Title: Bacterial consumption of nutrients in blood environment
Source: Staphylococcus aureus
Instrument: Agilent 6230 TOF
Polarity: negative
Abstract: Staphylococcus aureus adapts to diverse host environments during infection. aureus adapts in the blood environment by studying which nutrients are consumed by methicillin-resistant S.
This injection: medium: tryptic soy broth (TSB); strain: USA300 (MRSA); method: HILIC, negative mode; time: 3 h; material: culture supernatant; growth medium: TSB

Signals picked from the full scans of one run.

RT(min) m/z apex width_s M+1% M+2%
5.30 255.131 1.7e4 5 - -
5.30 1067.892 1.6e4 5 - -
5.30 862.388 1.5e4 6 - -
5.30 760.406 1.5e4 6 - -
5.30 1135.880 1.5e4 6 28 -
5.30 794.401 1.5e4 6 - -
5.30 726.414 1.4e4 6 - -
5.30 896.382 1.4e4 7 - -
5.30 964.370 1.4e4 6 - -
5.30 692.419 1.4e4 6 43 -
5.30 930.375 1.3e4 7 - -
5.30 1032.357 1.3e4 7 - -
5.30 998.362 1.3e4 8 26 -
5.30 391.105 1.2e4 4 - -
5.30 1134.336 1.1e4 7 26 -
5.30 1100.344 1.1e4 7 - -
5.30 658.426 9.3e3 7 - -
5.30 1168.330 9.3e3 8 - -
5.30 584.066 9.0e3 6 - -
5.30 527.080 9.0e3 4 - -
5.30 799.029 8.8e3 4 - -
5.30 1169.871 8.3e3 4 - -
5.30 1101.889 7.4e3 4 - -
5.30 1021.658 6.8e3 9 - -
5.30 652.052 6.8e3 5 - -
5.30 930.869 6.6e3 6 - -
5.30 376.111 6.5e3 25 - -
5.30 998.862 6.4e3 7 - -
5.30 794.888 6.3e3 5 - -
5.30 658.902 6.0e3 5 - -
5.32 244.129 3.7e4 23 15 -
5.32 312.117 3.3e4 22 18 -
5.32 380.104 3.1e4 7 20 -
5.32 863.931 2.6e4 5 19 -
5.32 448.092 2.2e4 7 - -
5.32 633.324 1.7e4 7 - -
5.32 828.394 1.6e4 7 - -
5.32 516.078 1.4e4 6 - -
5.32 292.139 1.2e4 5 - -
5.32 701.311 1.1e4 8 37 -
5.32 323.118 1.0e4 6 - -
5.32 897.928 8.0e3 4 - -
5.32 1134.839 6.4e3 6 - -
5.33 360.125 1.0e4 13 - -
5.33 428.113 9.5e3 11 - -
5.33 602.240 8.7e3 10 30 -
5.33 534.253 8.0e3 10 - -
5.33 670.228 7.8e3 11 42 -
5.33 292.051 7.4e3 4 - -
5.33 224.064 6.2e3 6 - -
5.37 826.853 3.0e4 44 - -
5.37 962.828 2.4e4 23 - -
5.37 1098.803 1.9e4 16 20 -
5.37 793.862 1.5e4 50 30 -
5.37 1065.310 8.5e3 21 - -
5.37 1133.296 8.1e3 16 - -
5.38 895.344 8.9e3 40 - -
5.38 963.330 7.8e3 24 - -
5.38 623.393 7.0e3 49 - -
5.38 1155.459 6.3e3 13 - -
5.38 1127.787 6.0e3 11 - -
5.40 929.336 9.2e3 39 - -
5.40 997.322 8.4e3 18 - -
5.42 657.386 9.1e3 51 - -
5.43 759.368 8.8e3 40 - -
5.43 1025.803 6.1e3 10 53 -
5.45 787.849 7.0e3 13 - -
5.47 1093.795 6.0e3 15 65 -
5.47 821.839 6.0e3 10 - -
5.50 617.153 2.7e4 11 23 9
5.50 923.826 6.5e3 13 - -
5.52 685.140 1.0e4 13 38 -
5.52 753.130 6.1e3 13 - -
5.55 253.080 6.7e3 12 - -
5.55 1195.320 6.1e3 12 - -
5.60 855.382 8.6e3 12 - -
5.60 1093.338 7.4e3 12 - -
5.62 295.139 3.3e4 11 23 -
5.62 238.930 1.6e4 18 - -
5.62 889.376 1.1e4 11 - -
5.62 238.085 1.1e4 12 - -
5.62 441.992 1.1e4 10 22 -
5.62 577.967 1.1e4 10 - -
5.62 753.401 9.2e3 11 - -
5.62 923.370 8.7e3 13 - -
5.62 917.905 8.6e3 12 - -
5.62 985.893 7.9e3 10 - -
5.62 1161.327 7.8e3 12 - -
5.62 1127.334 7.1e3 14 - -
5.62 447.189 6.6e3 13 - -
5.62 889.845 6.2e3 10 - -
5.62 515.179 6.1e3 11 - -
5.63 238.028 4.1e4 12 11 -
5.63 102.055 2.2e4 11 - -
5.63 306.017 2.2e4 10 - -
5.63 326.132 2.0e4 24 - -
5.63 306.918 1.7e4 78 - -
5.63 374.005 1.6e4 10 - -
5.63 781.930 1.3e4 12 31 -
5.63 713.942 1.2e4 11 - -
5.63 849.917 1.1e4 10 - -
5.63 462.108 9.5e3 16 - -
5.63 685.413 9.1e3 11 - -
5.63 1025.351 8.8e3 14 - -
5.63 991.358 8.7e3 13 - -
5.63 821.389 8.4e3 13 - -
5.63 957.364 8.4e3 14 - -
5.63 1059.347 7.9e3 13 - -
5.63 148.060 7.9e3 11 - -
5.63 1053.879 7.4e3 10 - -
5.63 1121.867 7.3e3 10 - -
5.63 1189.855 7.0e3 9 - -
5.63 295.086 6.9e3 4 - -
5.65 645.954 1.0e4 10 - -
5.65 719.406 8.2e3 12 - -
5.65 509.981 8.0e3 11 - -
5.65 530.096 6.6e3 23 - -
5.65 240.928 6.5e3 18 - -
5.67 258.144 2.9e4 24 18 -
5.67 201.980 1.9e4 11 - -
5.67 394.120 1.8e4 20 17 -
5.67 220.071 9.9e3 11 - -
5.67 787.395 9.2e3 12 - -
5.67 345.119 6.3e3 13 - -
5.72 753.853 7.3e3 66 60 -
5.72 918.807 6.9e3 81 - -
5.73 821.843 8.7e3 54 - -
5.73 1059.797 7.3e3 18 53 -
5.73 1093.793 7.2e3 16 58 -
5.75 1127.788 6.4e3 18 51 -
5.77 685.865 8.8e3 73 - -
5.77 719.861 8.2e3 66 - -
5.77 991.808 7.1e3 18 - -
5.77 986.794 6.1e3 56 - -
5.78 216.933 2.2e4 12 - -
5.78 1025.803 8.2e3 18 - -
5.78 889.827 7.9e3 24 - -
5.80 218.934 1.7e4 10 - -
5.80 787.848 8.2e3 49 - -
5.82 923.823 7.5e3 22 - -
5.83 461.152 7.4e3 20 - -
5.87 116.926 1.0e4 85 - -
5.88 620.972 7.9e3 12 - -
5.88 688.959 7.3e3 15 - -
5.88 484.999 7.1e3 15 - -
5.88 756.947 6.2e3 18 - -
5.88 824.935 6.1e3 16 - -
5.90 213.048 4.0e4 14 10 -
5.90 349.026 1.2e4 15 - -
5.90 552.985 6.0e3 14 - -
5.92 281.035 2.5e4 14 - -
5.92 417.010 7.9e3 14 - -
5.93 145.060 4.7e4 13 - -
5.95 355.074 6.5e3 12 - -
5.98 270.144 8.0e3 14 - -
5.98 175.071 7.8e3 23 - -
5.98 984.349 6.6e3 22 - -
6.00 219.097 3.2e4 13 - -
6.00 257.074 2.7e4 14 13 -
6.00 287.085 1.0e4 16 - -
6.00 950.358 6.9e3 25 - -
6.00 848.375 6.6e3 25 - -
6.00 393.049 5.9e3 14 - -
6.02 325.063 1.3e4 13 - -
6.02 780.386 7.5e3 24 - -
6.02 916.364 7.3e3 24 - -
6.02 746.393 7.1e3 23 - -
6.03 265.129 9.5e3 27 - -
6.03 563.951 8.0e3 22 - -
6.03 814.383 7.2e3 25 - -
6.03 580.259 6.5e3 17 38 -
6.03 1175.835 6.4e3 22 - -
6.03 243.060 6.3e3 8 - -
6.05 835.901 1.1e4 23 - -
6.05 551.318 1.1e4 24 - -
6.05 971.876 8.8e3 21 - -
6.07 435.187 1.7e4 24 30 -
6.08 295.140 3.7e4 24 - -
6.08 631.938 8.0e3 23 - -
6.08 118.050 7.5e3 21 - -
6.08 1107.851 6.7e3 23 - -
6.10 503.171 2.2e4 19 25 -
6.10 767.914 1.3e4 22 24 -
6.10 1138.439 1.1e4 14 60 -
6.10 571.160 7.5e3 21 - -
6.10 549.168 7.0e3 16 - -
6.10 678.405 6.7e3 21 - -
6.10 403.032 6.0e3 19 - -
6.12 292.001 1.8e4 21 - -
6.12 267.063 9.1e3 11 - -
6.12 712.399 7.6e3 25 - -
6.12 882.369 6.5e3 24 - -
6.13 199.068 3.8e4 17 - -
6.13 699.926 1.2e4 22 - -
6.13 335.045 1.1e4 14 - -
6.13 359.989 1.1e4 22 - -
6.13 157.024 9.3e3 20 - -
6.13 427.977 7.2e3 23 - -
6.13 376.903 6.5e3 53 - -
6.15 88.040 3.4e4 21 - -
